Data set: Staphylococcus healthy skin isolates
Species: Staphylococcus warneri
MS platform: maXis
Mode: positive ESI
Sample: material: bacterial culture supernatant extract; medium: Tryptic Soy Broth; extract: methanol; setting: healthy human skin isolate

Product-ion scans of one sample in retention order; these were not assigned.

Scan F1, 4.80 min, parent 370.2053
mz,intensity
229.153,100
273.131,51
301.131,27
230.158,18
231.161,12
265.158,12
301.096,10
317.107,9
231.123,9
259.117,8
302.132,8
274.142,8
232.128,8
142.950,7

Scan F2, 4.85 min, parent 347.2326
mz,intensity
200.163,100
110.069,38
86.095,23
138.062,22
244.143,20
120.074,18
253.133,15
331.103,14
223.161,14
230.162,14
240.097,13
264.941,8
345.180,7
331.291,7

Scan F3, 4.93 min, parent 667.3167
mz,intensity
292.107,100
264.110,29
293.112,15
265.113,10
292.048,4
167.060,4
195.051,3
213.068,3
667.314,3

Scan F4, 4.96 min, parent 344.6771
mz,intensity
116.071,100
335.153,54
268.073,34
229.159,14
267.082,14
183.151,12
86.100,10
335.091,9
161.092,7
336.131,7
319.121,7
320.040,7
211.125,7
230.113,7

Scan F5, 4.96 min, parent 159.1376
mz,intensity
159.134,100
123.118,17
81.072,16
125.099,15
90.061,14
89.063,14
103.079,13
123.101,13
95.086,12
107.067,8

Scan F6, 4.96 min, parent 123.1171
mz,intensity
123.115,100
105.069,20
81.072,17
97.104,10
81.052,9

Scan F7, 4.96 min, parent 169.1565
mz,intensity
169.159,100
151.087,20
114.092,16
150.053,7
86.963,7

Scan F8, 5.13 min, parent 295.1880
mz,intensity
295.184,100
221.118,92
120.086,34
193.121,34
237.111,34
293.221,33
139.109,32
147.112,28
289.072,26
248.211,21
165.046,20
86.012,20
107.060,20
167.071,19

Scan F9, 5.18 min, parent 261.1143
mz,intensity
261.115,100
163.152,21
164.151,17
147.075,13

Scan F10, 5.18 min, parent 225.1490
mz,intensity
225.149,100
159.934,13
176.120,13
207.181,11
212.113,11
191.108,8

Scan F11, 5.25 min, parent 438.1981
mz,intensity
438.203,100
211.141,89
420.174,52
285.135,43
164.916,39
346.015,36
251.064,34
203.123,30
203.087,29
254.146,28
266.102,28
386.722,28
102.056,17
244.171,17

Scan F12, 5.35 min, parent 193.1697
mz,intensity
193.170,100
192.169,15
193.137,15

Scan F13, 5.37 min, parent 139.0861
mz,intensity
139.088,100
121.076,28
109.079,10
120.025,5
110.080,5

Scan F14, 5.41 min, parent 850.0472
mz,intensity
807.999,100
850.050,50
809.021,26
245.934,21
563.979,13
656.974,13
807.924,12
543.966,12
807.819,12
221.146,11
402.796,11
182.967,11
675.990,10
203.093,10

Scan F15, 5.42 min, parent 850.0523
mz,intensity
808.006,100
850.051,55
809.001,18
675.976,15
227.919,10
810.004,10
459.207,8
525.265,8
248.916,7
807.892,7
563.977,6
523.937,6
319.934,6
451.991,6

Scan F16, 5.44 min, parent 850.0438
mz,intensity
807.997,100
850.055,41
809.012,21
675.991,10
543.909,7
247.004,6
230.935,6
563.957,5
411.942,5
617.864,5
177.118,5
451.943,5
815.272,5
193.999,4

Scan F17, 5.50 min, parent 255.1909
mz,intensity
255.192,100
197.125,21
91.050,17
182.162,15
158.921,14
109.101,13
219.201,12
138.902,10
237.223,9
251.037,4

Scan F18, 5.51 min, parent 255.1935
mz,intensity
255.190,100
161.093,17
233.075,16
214.067,13
197.126,10

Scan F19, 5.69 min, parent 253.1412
mz,intensity
165.055,100
221.122,31
197.085,20
101.049,17
248.013,16
237.223,16
221.085,13
118.060,12
125.098,11
179.108,11
181.157,9
226.057,7
199.149,5

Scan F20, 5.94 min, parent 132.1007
mz,intensity
132.101,100
86.096,33

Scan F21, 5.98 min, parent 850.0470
mz,intensity
808.005,100
850.038,42
807.910,14
583.980,14
808.991,13
319.928,10
567.195,10
543.959,10
599.996,9
729.102,8
848.421,8
451.951,8
676.018,8
344.933,7

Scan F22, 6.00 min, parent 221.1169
mz,intensity
165.057,100
193.126,47
179.104,47
203.100,22
151.108,19
204.102,17
175.972,7

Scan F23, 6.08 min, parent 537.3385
mz,intensity
282.240,100
379.310,100
299.053,87
215.139,85
342.843,84
219.102,81
242.273,78
513.200,76
169.078,73
216.142,67
229.106,63
304.132,63
339.151,61
441.251,60

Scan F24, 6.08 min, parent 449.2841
mz,intensity
449.288,100
318.864,10
235.033,8
261.108,8
253.963,6
310.808,6
272.974,5
289.859,5
359.255,4
408.158,4
411.681,3
273.086,2

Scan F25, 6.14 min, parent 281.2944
mz,intensity
281.292,100
97.106,14
240.142,10
263.231,9
253.948,4

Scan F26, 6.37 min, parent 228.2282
mz,intensity
102.087,100
201.100,78
211.085,78
127.023,77
153.161,71
181.099,63
184.113,55
183.107,48
214.102,46
102.048,34

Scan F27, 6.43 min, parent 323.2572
mz,intensity
323.253,100
321.208,23
277.029,14
317.099,9
305.060,8

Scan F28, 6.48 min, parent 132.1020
mz,intensity
132.100,100
86.098,40
76.713,17
97.136,4

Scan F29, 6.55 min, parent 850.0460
mz,intensity
808.003,100
850.036,39
808.998,19
808.959,17
359.944,16
675.958,15
299.913,14
543.965,13
431.970,11
277.935,10
250.906,9
675.994,8
523.980,8
810.020,8

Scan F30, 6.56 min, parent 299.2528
mz,intensity
299.254,100
263.239,48
177.154,20
84.963,17
95.091,16
179.144,16
163.150,15
165.131,14
235.212,14
153.153,14
227.098,14
211.144,14
111.123,12
97.097,12

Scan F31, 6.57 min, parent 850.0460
mz,intensity
808.000,100
850.051,32
809.009,12
473.953,12
248.920,11
319.931,10
359.918,10
245.898,9
319.881,9
654.893,8
299.946,8
357.945,8
693.986,8
471.923,8

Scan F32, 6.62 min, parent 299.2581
mz,intensity
281.237,100
253.247,68
113.097,67
193.160,63
233.219,58
245.225,55
109.101,52
95.026,51
107.085,50
258.250,50
297.235,50
222.125,49
199.158,46
225.188,42

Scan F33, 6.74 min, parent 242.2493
mz,intensity
130.121,100
158.094,91
197.126,57
171.041,50

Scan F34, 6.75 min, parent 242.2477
mz,intensity
242.248,100
221.039,8
158.157,6
197.127,6
182.119,5

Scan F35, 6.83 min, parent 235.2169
mz,intensity
181.152,100
123.095,97
123.080,81

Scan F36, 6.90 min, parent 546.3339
mz,intensity
375.173,100
487.293,78
488.299,43
263.037,41
319.112,34
376.167,29
431.231,17
509.282,17
375.087,14
217.037,12
487.191,10
368.181,10
265.048,9
432.207,9

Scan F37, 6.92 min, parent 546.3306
mz,intensity
487.297,100
263.048,62
375.169,51
376.171,40
431.223,33
319.115,21
488.303,20
488.253,13
489.292,11
487.244,11
455.106,9
505.308,8
377.133,8
263.012,7

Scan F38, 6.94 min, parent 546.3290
mz,intensity
487.290,100
375.170,73
376.177,36
319.109,35
431.233,22
488.286,20
393.201,17
263.042,16
264.047,16
302.193,16
488.159,16
188.105,16
491.538,16
119.065,14

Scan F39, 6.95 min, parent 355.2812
mz,intensity
355.282,100
85.046,38
288.027,35
99.063,30
331.299,30
331.261,28
237.207,27
332.325,25
95.075,25
267.145,21
142.934,19
331.241,15
338.276,14
307.106,13

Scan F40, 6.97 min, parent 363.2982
mz,intensity
363.299,100
345.295,58
287.241,20
299.096,18
346.282,16
361.231,15

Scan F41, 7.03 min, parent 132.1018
mz,intensity
132.102,100
86.096,34

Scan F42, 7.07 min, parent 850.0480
mz,intensity
807.990,100
850.060,32
675.962,22
676.003,17
359.938,16
563.962,14
585.001,12
320.915,12
697.974,12
370.991,11
242.848,11
807.908,10
299.937,10
267.009,10

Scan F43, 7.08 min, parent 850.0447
mz,intensity
808.005,100
675.987,24
245.939,20
808.997,19
263.968,17
493.851,13
452.931,11
809.039,11
810.017,10
318.936,9
236.957,9
462.978,9
583.953,9
523.960,9

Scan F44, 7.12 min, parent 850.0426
mz,intensity
808.000,100
850.052,48
675.979,22
343.220,22
359.946,16
809.010,15
451.948,13
431.932,12
432.927,12
247.994,11
388.978,11
247.936,10
523.024,10
230.097,10

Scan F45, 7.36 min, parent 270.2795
mz,intensity
83.085,100
197.193,73
229.222,69
158.146,62
129.073,14

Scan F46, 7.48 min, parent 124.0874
mz,intensity
124.088,100
124.037,11
123.083,8
124.162,7

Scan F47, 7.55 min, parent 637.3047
mz,intensity
637.300,100
581.243,44
337.026,24
338.029,11
582.200,10
525.174,10
582.249,10
255.075,8
581.175,7
190.169,7
438.804,7
521.123,7
526.196,7
238.939,6

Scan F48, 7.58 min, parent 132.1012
mz,intensity
132.101,100
86.097,76

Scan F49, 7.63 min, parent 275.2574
mz,intensity
233.123,100
233.102,42
250.951,16
258.250,14
219.022,13
217.103,12
229.221,10
238.796,9

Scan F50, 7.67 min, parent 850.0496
mz,intensity
808.001,100
809.006,14
675.979,13
583.970,9
441.989,8
320.921,8
655.996,7
552.417,7
295.194,7
167.031,7
289.001,6
563.929,6
319.943,6
676.954,6

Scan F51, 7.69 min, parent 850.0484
mz,intensity
807.996,100
850.050,34
317.951,17
319.924,17
695.984,13
428.762,13
460.970,12
250.916,12
359.950,12
808.986,12
276.961,11
324.903,11
785.008,11
453.316,10

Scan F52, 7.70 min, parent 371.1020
mz,intensity
355.067,100
285.006,54
356.068,46
371.101,32
299.061,24
357.077,23
300.063,21
303.009,19
266.998,19
224.032,15
268.967,15
369.269,14
167.051,14
369.166,14

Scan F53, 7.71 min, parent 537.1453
mz,intensity
371.098,100
223.062,82
299.057,37
355.062,32
284.993,25
225.036,20
372.083,20
207.034,18
359.015,17
373.112,16
266.023,16
266.995,16
372.108,16
283.028,15

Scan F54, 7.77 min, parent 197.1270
mz,intensity
197.125,100
91.056,21
125.110,12
154.068,12
99.068,10
180.092,2

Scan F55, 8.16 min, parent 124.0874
mz,intensity
124.088,100
124.064,9
123.088,7
123.067,7
123.969,5

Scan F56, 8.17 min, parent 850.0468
mz,intensity
808.002,100
850.059,61
675.999,20
809.021,20
563.958,16
675.972,15
451.953,15
664.567,13
346.722,10
389.733,10
287.978,9
809.177,9
342.911,9
618.908,9

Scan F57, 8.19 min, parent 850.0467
mz,intensity
807.998,100
809.014,18
675.981,11
676.986,11
848.492,10
809.068,8
255.063,8
305.142,8
248.904,7
807.901,6
809.372,6
564.949,6
345.820,6
483.964,6

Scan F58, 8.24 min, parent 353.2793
mz,intensity
353.276,100
191.149,11
351.270,10
295.155,9
331.307,9
302.797,8
251.120,7
349.283,5
248.012,4

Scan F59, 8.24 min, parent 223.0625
mz,intensity
223.061,100
207.033,40
208.032,13
200.976,10
177.120,10
179.149,9
209.034,9
191.986,7
111.075,7
208.999,6

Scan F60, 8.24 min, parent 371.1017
mz,intensity
355.069,100
285.014,46
266.985,38
356.077,33
299.056,25
369.188,19
268.972,18
304.035,14
369.134,12
357.071,11
267.977,11
251.969,9
281.054,9
162.917,8
